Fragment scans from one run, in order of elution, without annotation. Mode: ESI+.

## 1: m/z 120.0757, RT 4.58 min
```
  95.047 5
  97.980 4
  102.046 9
  103.053 100
  104.055 10
  105.044 29
  105.059 7
  105.967 4
  109.941 4
  118.064 10
```

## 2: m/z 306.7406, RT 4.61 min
```
  114.090 100
  130.065 10
  142.086 80
  171.149 37
  185.164 11
  188.175 25
  199.143 10
  213.159 20
  237.831 11
  301.261 15
```

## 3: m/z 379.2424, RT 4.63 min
```
  112.086 2
  126.102 4
  159.092 6
  188.071 8
  205.097 3
  230.165 4
  256.213 2
  286.206 31
  286.707 9
  379.246 100
```

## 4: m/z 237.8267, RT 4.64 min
```
  112.086 30
  115.086 14
  126.102 18
  130.064 31
  132.080 34
  146.059 19
  157.108 22
  158.084 18
  159.092 100
  188.071 40
```

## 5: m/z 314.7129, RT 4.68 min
```
  112.085 18
  114.090 60
  126.102 24
  130.065 22
  142.086 33
  188.071 66
  205.097 25
  237.832 32
  253.167 27
  314.717 100
```

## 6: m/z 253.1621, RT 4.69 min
```
  112.086 34
  115.086 29
  126.102 40
  130.064 88
  146.059 33
  159.092 63
  170.060 35
  188.071 100
  188.151 39
  237.831 56
```

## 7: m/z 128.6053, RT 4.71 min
```
  95.047 12
  102.046 39
  103.054 100
  104.056 19
  105.044 33
  105.070 18
  111.040 12
  112.090 12
  115.059 13
  127.053 37
```

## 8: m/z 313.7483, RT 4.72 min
```
  114.090 100
  115.094 7
  142.086 92
  143.089 7
  185.165 20
  188.176 25
  196.133 8
  213.160 43
  301.260 10
  313.752 9
```

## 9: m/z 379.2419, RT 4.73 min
```
  126.102 3
  159.092 5
  188.071 7
  205.097 3
  230.165 3
  256.213 2
  286.206 31
  286.707 9
  349.721 2
  379.245 100
```

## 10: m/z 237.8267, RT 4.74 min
```
  103.053 14
  112.086 36
  115.086 20
  120.080 100
  126.102 31
  159.092 22
  166.087 11
  188.151 47
  221.160 19
  225.170 12
```

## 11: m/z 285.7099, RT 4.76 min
```
  120.081 31
  130.065 50
  146.060 31
  159.092 40
  185.102 34
  188.070 55
  220.090 36
  221.091 100
  239.150 47
  285.713 71
```

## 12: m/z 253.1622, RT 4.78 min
```
  112.086 34
  126.102 38
  130.064 88
  146.059 32
  159.092 64
  170.060 34
  188.071 100
  188.151 37
  221.160 31
  237.831 70
```

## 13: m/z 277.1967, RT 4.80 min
```
  112.086 8
  115.085 9
  130.064 8
  188.070 8
  192.093 30
  203.085 13
  205.101 19
  220.088 100
  221.092 15
  235.111 15
```

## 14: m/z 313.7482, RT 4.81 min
```
  114.090 95
  142.086 100
  185.165 23
  188.176 32
  196.133 9
  213.160 51
  220.168 9
  227.175 8
  301.260 15
  313.751 16
```

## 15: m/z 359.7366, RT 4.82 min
```
  120.080 7
  126.102 5
  134.026 3
  166.086 3
  230.165 6
  239.188 3
  256.213 4
  286.206 29
  286.708 9
  359.740 100
```

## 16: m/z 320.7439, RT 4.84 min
```
  114.090 100
  128.069 24
  142.086 65
  157.133 21
  162.973 12
  185.128 69
  188.070 13
  230.197 13
  298.213 50
  320.749 15
```

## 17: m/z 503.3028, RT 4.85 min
```
  110.062 12
  133.085 100
  136.063 13
  159.091 31
  177.112 31
  183.149 25
  211.145 25
  379.246 32
  379.748 28
  392.220 17
```

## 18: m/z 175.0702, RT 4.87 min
```
  101.002 21
  115.053 28
  117.068 15
  127.053 37
  128.061 100
  129.069 80
  130.071 15
  145.064 22
  155.060 43
  157.063 10
```

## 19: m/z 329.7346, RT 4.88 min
```
  114.090 100
  115.094 8
  118.067 8
  142.086 36
  171.149 27
  185.166 7
  199.144 7
  213.168 10
  230.198 12
  253.166 5
```

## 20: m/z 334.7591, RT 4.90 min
```
  114.090 100
  115.094 7
  142.086 76
  143.089 5
  185.165 30
  213.161 34
  230.198 13
  326.246 24
  327.249 5
  334.763 8
```

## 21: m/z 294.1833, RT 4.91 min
```
  112.086 28
  129.069 89
  130.065 32
  146.060 28
  159.092 42
  185.104 25
  188.070 89
  225.171 33
  253.166 100
  270.192 32
```

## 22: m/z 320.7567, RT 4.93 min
```
  100.111 20
  114.090 98
  128.107 13
  142.086 100
  156.102 15
  188.176 31
  213.160 19
  227.175 37
  259.060 14
  320.760 15
```

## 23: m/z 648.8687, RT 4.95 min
```
  241.156 13
  312.193 6
  618.366 16
  618.865 11
  631.845 6
  640.360 100
  640.861 68
  641.362 26
  641.863 6
  648.873 27
```

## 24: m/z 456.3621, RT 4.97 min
```
  114.091 80
  142.085 69
  185.164 15
  230.197 22
  326.246 25
  334.762 48
  335.265 16
  343.282 53
  344.283 14
  456.366 100
```

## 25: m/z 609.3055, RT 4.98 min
```
  122.026 9
  128.070 15
  129.069 13
  170.081 8
  250.143 8
  334.762 26
  335.265 15
  343.282 8
  425.193 18
  609.309 100
```

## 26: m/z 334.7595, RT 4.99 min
```
  114.090 100
  115.094 7
  142.086 94
  143.089 7
  185.165 46
  213.161 54
  230.198 19
  326.245 50
  327.248 10
  334.763 19
```

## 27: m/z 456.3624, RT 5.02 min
```
  114.091 97
  142.087 100
  200.137 40
  213.160 58
  229.155 80
  326.246 42
  343.277 59
  375.085 75
  400.253 54
  456.365 97
```

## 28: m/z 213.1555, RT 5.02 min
```
  98.059 78
  110.058 45
  114.090 29
  121.029 100
  128.060 50
  138.127 67
  142.041 23
  154.075 59
  155.153 27
  211.144 36
```

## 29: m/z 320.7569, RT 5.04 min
```
  100.111 81
  114.090 100
  128.106 23
  142.086 99
  156.102 16
  185.165 19
  188.176 21
  213.160 38
  227.176 34
  320.761 14
```

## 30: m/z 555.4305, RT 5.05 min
```
  120.079 72
  130.049 39
  146.059 40
  173.041 47
  177.032 63
  211.145 81
  213.123 68
  213.159 46
  247.111 100
  264.122 47
```

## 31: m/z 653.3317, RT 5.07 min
```
  227.140 8
  241.154 7
  298.176 7
  360.190 4
  618.861 5
  640.857 6
  641.354 7
  643.822 13
  644.320 6
  653.333 100
```

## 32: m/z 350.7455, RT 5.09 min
```
  114.091 44
  118.068 100
  142.086 37
  213.162 13
  217.137 29
  230.198 11
  245.132 11
  343.282 50
  344.284 11
  350.749 16
```

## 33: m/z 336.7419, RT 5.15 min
```
  100.111 13
  114.090 100
  128.106 6
  131.128 4
  142.086 38
  185.165 7
  199.181 7
  213.165 4
  227.176 6
  230.197 8
```

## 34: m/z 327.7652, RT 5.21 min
```
  100.111 100
  114.090 69
  128.106 52
  142.085 71
  156.101 44
  187.133 21
  188.175 21
  213.159 18
  227.176 30
  327.767 24
```

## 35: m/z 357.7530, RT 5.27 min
```
  100.110 90
  114.090 80
  118.067 100
  128.106 22
  133.085 40
  134.026 55
  142.086 73
  185.165 30
  213.160 22
  343.281 31
```

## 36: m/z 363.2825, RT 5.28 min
```
  114.090 84
  133.086 40
  142.086 100
  144.077 29
  177.112 13
  185.165 31
  188.176 39
  213.160 75
  326.244 72
  363.286 39
```

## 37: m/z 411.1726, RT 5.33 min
```
  99.043 63
  112.085 59
  131.047 53
  132.065 55
  133.086 87
  136.062 100
  157.065 63
  159.092 45
  188.073 47
  316.118 44
```

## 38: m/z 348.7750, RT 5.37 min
```
  100.111 100
  114.090 43
  128.106 17
  142.086 31
  156.102 12
  199.180 15
  227.177 15
  340.261 11
  343.282 31
  347.208 15
```

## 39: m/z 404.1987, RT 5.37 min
```
  99.042 2
  133.084 2
  157.065 25
  158.068 4
  240.138 4
  292.208 2
  385.247 3
  401.196 4
  401.697 3
  404.202 100
```

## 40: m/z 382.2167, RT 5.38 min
```
  114.090 33
  133.085 100
  142.086 39
  144.077 54
  166.091 36
  177.112 44
  185.165 34
  213.163 29
  326.245 32
  379.245 56
```

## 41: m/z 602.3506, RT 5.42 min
```
  130.048 14
  134.026 20
  136.062 16
  183.150 23
  211.145 40
  279.135 100
  280.134 12
  324.227 14
  449.194 11
  602.354 49
```

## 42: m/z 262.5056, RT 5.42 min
```
  112.086 16
  126.102 18
  130.064 41
  131.048 35
  132.079 17
  159.091 65
  216.102 32
  221.159 19
  237.831 100
  238.165 42
```

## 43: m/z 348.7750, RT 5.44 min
```
  100.111 100
  114.091 48
  128.106 27
  142.086 42
  156.102 20
  199.181 20
  227.177 21
  340.261 24
  343.281 21
  348.778 21
```

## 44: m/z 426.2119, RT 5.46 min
```
  126.054 5
  133.085 2
  136.061 10
  144.065 6
  348.070 8
  422.260 5
  422.760 2
  423.206 4
  423.709 3
  426.215 100
```

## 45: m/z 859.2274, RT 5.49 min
```
  97.027 3
  126.055 3
  136.061 74
  137.063 3
  348.070 100
  349.073 12
  350.076 2
  410.026 6
  540.035 8
  859.227 5
```

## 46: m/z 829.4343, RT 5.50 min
```
  97.026 4
  133.085 15
  136.062 5
  177.114 5
  219.123 3
  287.155 3
  443.304 4
  455.250 5
  507.192 4
  829.436 100
```

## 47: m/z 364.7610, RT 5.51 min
```
  100.111 55
  114.090 17
  118.068 34
  128.107 12
  134.026 100
  142.086 15
  156.102 8
  173.042 35
  357.298 19
  364.764 12
```

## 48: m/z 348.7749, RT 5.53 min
```
  100.111 100
  114.090 22
  128.106 9
  142.086 23
  185.165 9
  199.181 8
  213.159 8
  227.178 9
  340.261 13
  348.778 12
```

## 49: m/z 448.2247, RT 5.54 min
```
  99.043 1
  133.085 2
  166.090 1
  230.115 1
  297.076 7
  298.079 1
  437.237 2
  445.220 4
  445.723 2
  448.228 100
```

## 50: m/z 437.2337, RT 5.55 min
```
  99.043 32
  111.043 32
  133.085 100
  144.077 33
  177.112 26
  252.127 25
  274.141 26
  404.254 48
  404.756 30
  437.235 22
```

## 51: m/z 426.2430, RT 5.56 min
```
  99.043 16
  122.064 17
  133.085 100
  144.077 46
  166.090 31
  177.112 39
  188.103 30
  336.214 36
  379.244 25
  404.252 23
```

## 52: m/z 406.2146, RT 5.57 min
```
  102.066 45
  111.072 5
  124.080 33
  133.085 100
  146.093 15
  155.098 26
  177.112 31
  199.125 7
  221.138 6
  406.218 10
```

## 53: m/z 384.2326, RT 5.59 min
```
  114.090 18
  134.026 100
  136.042 15
  136.974 21
  142.085 29
  157.065 17
  214.989 20
  285.076 15
  312.228 14
  378.727 16
```

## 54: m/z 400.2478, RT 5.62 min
```
  134.026 3
  159.092 4
  188.071 4
  205.098 3
  213.135 2
  251.171 2
  284.208 2
  307.211 18
  307.713 7
  400.251 100
```

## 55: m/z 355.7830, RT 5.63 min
```
  100.111 100
  101.115 8
  114.090 26
  128.106 23
  142.086 17
  156.102 20
  199.181 10
  227.177 14
  340.261 9
  355.786 9
```

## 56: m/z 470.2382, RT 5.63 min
```
  215.106 2
  232.132 2
  250.142 3
  449.191 7
  450.196 2
  459.252 3
  467.236 3
  467.739 2
  468.235 4
  470.241 100
```

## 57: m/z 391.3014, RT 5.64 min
```
  100.111 51
  114.091 52
  120.080 37
  142.085 54
  185.165 44
  213.162 59
  233.165 51
  326.244 100
  378.730 41
  391.306 39
```

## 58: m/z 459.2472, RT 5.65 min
```
  133.085 100
  166.091 15
  177.112 36
  189.133 32
  230.113 15
  252.126 17
  379.246 24
  393.209 17
  437.235 20
  459.253 24
```

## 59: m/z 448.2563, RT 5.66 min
```
  133.085 100
  144.077 81
  166.090 63
  177.112 57
  188.103 40
  210.117 26
  232.129 26
  254.143 14
  302.152 24
  439.252 24
```

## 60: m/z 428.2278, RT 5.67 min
```
  215.107 31
  232.133 66
  233.118 14
  233.136 13
  250.144 96
  251.147 21
  407.181 29
  408.169 16
  425.192 100
  426.195 32
```

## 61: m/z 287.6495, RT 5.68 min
```
  120.084 62
  141.089 57
  154.060 48
  157.065 45
  159.044 92
  172.071 35
  215.107 100
  220.109 60
  238.118 53
  258.112 39
```

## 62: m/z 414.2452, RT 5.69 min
```
  133.086 63
  134.026 81
  157.065 65
  159.092 34
  252.157 35
  392.254 85
  392.757 60
  411.183 41
  412.250 47
  414.251 100
```

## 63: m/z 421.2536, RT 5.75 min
```
  133.064 14
  149.059 19
  159.044 28
  176.070 18
  215.106 56
  232.133 100
  233.117 18
  250.143 95
  407.181 26
  408.166 17
```

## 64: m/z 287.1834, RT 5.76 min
```
  114.102 11
  128.062 14
  128.107 8
  129.069 34
  131.048 8
  145.064 8
  155.062 7
  157.065 100
  158.069 13
  159.044 9
```

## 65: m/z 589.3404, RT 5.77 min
```
  133.086 100
  177.112 32
  221.139 11
  239.150 10
  331.174 13
  359.000 10
  425.190 15
  530.309 10
  587.057 58
  589.344 14
```

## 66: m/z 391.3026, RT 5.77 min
```
  114.091 62
  142.086 96
  185.166 59
  213.160 66
  326.244 100
  343.283 27
  378.729 85
  379.231 45
  379.732 38
  391.306 37
```

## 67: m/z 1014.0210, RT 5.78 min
```
  177.112 2
  232.134 4
  250.144 13
  251.147 3
  379.231 2
  407.181 6
  408.166 3
  425.192 100
  426.195 26
  427.198 4
```

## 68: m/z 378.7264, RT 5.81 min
```
  95.059 3
  142.087 3
  159.092 6
  188.071 9
  205.098 3
  220.143 7
  229.148 27
  285.690 39
  286.192 10
  378.730 100
```

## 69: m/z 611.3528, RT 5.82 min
```
  133.085 100
  177.112 36
  195.122 9
  221.139 11
  239.149 9
  283.176 8
  287.149 9
  327.200 10
  371.230 9
  611.354 17
```

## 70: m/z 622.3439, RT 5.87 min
```
  102.054 22
  133.085 100
  312.157 56
  335.142 30
  425.190 40
  435.793 32
  562.216 38
  618.841 20
  619.221 22
  622.343 38
```

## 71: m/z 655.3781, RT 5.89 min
```
  133.085 100
  155.070 7
  177.112 37
  195.123 7
  221.138 9
  239.148 9
  283.175 9
  287.149 7
  327.202 9
  331.175 8
```

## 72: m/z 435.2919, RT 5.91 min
```
  133.086 34
  143.118 60
  171.113 50
  213.160 18
  270.181 24
  275.171 15
  388.255 20
  431.254 37
  431.755 27
  435.294 100
```

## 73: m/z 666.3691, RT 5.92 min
```
  133.086 100
  177.112 35
  261.132 17
  287.148 12
  349.184 14
  393.209 19
  437.236 19
  481.263 25
  525.288 13
  666.372 47
```

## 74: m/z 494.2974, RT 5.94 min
```
  102.067 21
  124.079 25
  133.085 100
  134.089 10
  155.097 20
  177.112 51
  199.126 18
  221.140 15
  479.238 14
  492.254 12
```

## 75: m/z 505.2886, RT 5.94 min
```
  133.085 46
  144.077 16
  166.090 16
  177.111 20
  501.260 19
  501.594 17
  501.929 16
  502.265 11
  503.267 100
  503.601 74
```

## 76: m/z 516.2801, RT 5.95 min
```
  102.066 30
  124.080 20
  133.085 100
  146.094 12
  155.098 38
  177.112 62
  199.125 20
  221.138 21
  243.151 9
  516.284 13
```

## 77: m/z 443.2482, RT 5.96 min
```
  114.090 13
  142.086 19
  185.165 21
  213.160 44
  326.244 100
  327.247 18
  398.253 60
  398.754 32
  422.255 57
  422.757 32
```

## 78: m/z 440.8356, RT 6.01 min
```
  114.091 8
  133.087 7
  185.165 21
  213.160 34
  230.196 9
  326.244 100
  327.246 16
  398.254 18
  422.255 10
  439.326 8
```

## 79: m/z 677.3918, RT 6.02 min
```
  131.070 11
  133.085 100
  177.112 42
  221.137 14
  265.166 10
  283.173 14
  327.200 10
  331.175 8
  392.183 30
  393.187 8
```

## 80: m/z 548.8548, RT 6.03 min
```
  133.085 100
  144.076 66
  166.090 57
  177.112 33
  188.103 30
  210.116 27
  221.139 19
  232.129 26
  254.143 15
  547.293 21
```

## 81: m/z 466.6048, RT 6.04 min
```
  133.085 100
  136.075 10
  177.112 34
  195.123 11
  213.161 9
  239.149 11
  317.221 11
  327.203 11
  394.163 13
  422.255 12
```

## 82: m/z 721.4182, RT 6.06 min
```
  133.085 100
  134.089 9
  177.112 39
  221.138 10
  239.149 9
  283.175 8
  287.150 7
  327.201 8
  371.228 7
  375.202 6
```

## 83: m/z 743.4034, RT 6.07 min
```
  113.059 5
  131.070 7
  133.085 85
  134.089 6
  155.070 6
  177.112 31
  221.139 8
  239.149 5
  740.922 6
  743.403 100
```

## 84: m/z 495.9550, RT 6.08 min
```
  133.085 100
  177.112 40
  195.123 10
  221.138 9
  239.149 9
  242.150 8
  283.175 8
  327.201 7
  415.253 7
  495.959 16
```

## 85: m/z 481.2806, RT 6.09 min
```
  133.085 100
  134.089 8
  177.112 46
  195.122 11
  202.180 14
  221.139 8
  327.200 8
  371.226 9
  415.255 11
  481.282 12
```

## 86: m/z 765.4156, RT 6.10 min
```
  131.070 2
  133.085 31
  177.112 12
  243.122 2
  754.424 3
  754.929 3
  762.408 3
  762.934 6
  763.439 4
  765.416 100
```

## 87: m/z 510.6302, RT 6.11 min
```
  113.059 8
  133.085 100
  134.088 7
  155.070 6
  177.112 41
  195.122 7
  199.096 6
  221.139 10
  283.176 6
  327.201 6
```

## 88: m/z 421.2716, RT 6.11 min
```
  149.023 8
  159.092 5
  188.071 6
  232.133 5
  250.144 9
  311.214 25
  328.234 6
  404.253 100
  404.755 9
  421.275 34
```

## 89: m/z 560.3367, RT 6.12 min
```
  102.066 16
  124.079 17
  133.085 100
  146.095 10
  155.099 18
  177.112 37
  221.138 15
  404.254 58
  404.754 20
  525.285 11
```

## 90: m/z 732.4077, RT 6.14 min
```
  131.070 18
  133.085 71
  177.113 28
  199.146 12
  318.172 17
  335.747 100
  336.249 21
  404.255 32
  404.756 23
  425.191 14
```

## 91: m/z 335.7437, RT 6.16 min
```
  129.101 30
  130.086 33
  147.112 73
  171.149 100
  185.165 58
  199.144 42
  213.160 58
  260.197 73
  261.200 14
  312.228 11
```

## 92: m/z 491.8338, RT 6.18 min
```
  131.048 29
  133.085 17
  185.128 47
  256.202 13
  275.172 12
  284.197 17
  355.271 8
  388.255 20
  487.325 12
  491.837 100
```

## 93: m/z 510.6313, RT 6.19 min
```
  131.071 8
  133.085 100
  177.112 50
  221.138 13
  239.148 9
  283.175 10
  319.081 9
  327.202 9
  371.226 10
  459.279 7
```

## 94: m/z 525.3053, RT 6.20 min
```
  133.085 100
  177.112 43
  221.139 11
  239.149 8
  283.175 9
  327.201 9
  335.059 8
  352.151 12
  371.227 8
  525.310 16
```

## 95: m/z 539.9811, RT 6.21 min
```
  131.048 8
  133.085 100
  177.112 39
  195.122 7
  221.138 9
  283.175 7
  327.202 7
  351.030 7
  415.254 7
  539.984 16
```

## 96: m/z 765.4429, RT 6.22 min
```
  131.070 10
  133.086 100
  177.113 42
  221.141 18
  285.077 11
  343.162 22
  385.207 13
  467.112 13
  484.278 13
  763.418 12
```

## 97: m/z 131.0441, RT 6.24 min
```
  95.048 10
  102.045 12
  103.053 100
  104.057 9
  105.044 28
  106.048 1
  129.044 2
```

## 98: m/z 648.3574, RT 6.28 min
```
  102.066 16
  124.080 14
  133.085 86
  146.093 12
  155.099 22
  177.112 47
  221.139 20
  350.024 13
  368.034 13
  648.362 100
```

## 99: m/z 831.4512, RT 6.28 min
```
  131.070 8
  133.085 99
  134.089 9
  177.113 43
  221.137 9
  283.177 7
  327.202 9
  371.227 9
  828.975 6
  831.454 100
```

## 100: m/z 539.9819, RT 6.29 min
```
  113.058 9
  131.048 11
  133.086 100
  177.112 50
  221.138 22
  239.147 16
  327.200 12
  368.033 9
  503.307 9
  539.987 11
```

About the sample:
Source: Photorhabdus or Xenorhabdus
Mass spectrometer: impact
Preparation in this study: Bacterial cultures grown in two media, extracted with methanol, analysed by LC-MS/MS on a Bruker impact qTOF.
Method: Bruker impact qTOF LC-MS/MS
Material: bacterial culture extract
Extract: methanol
Study: PhotoXeno Thai screen
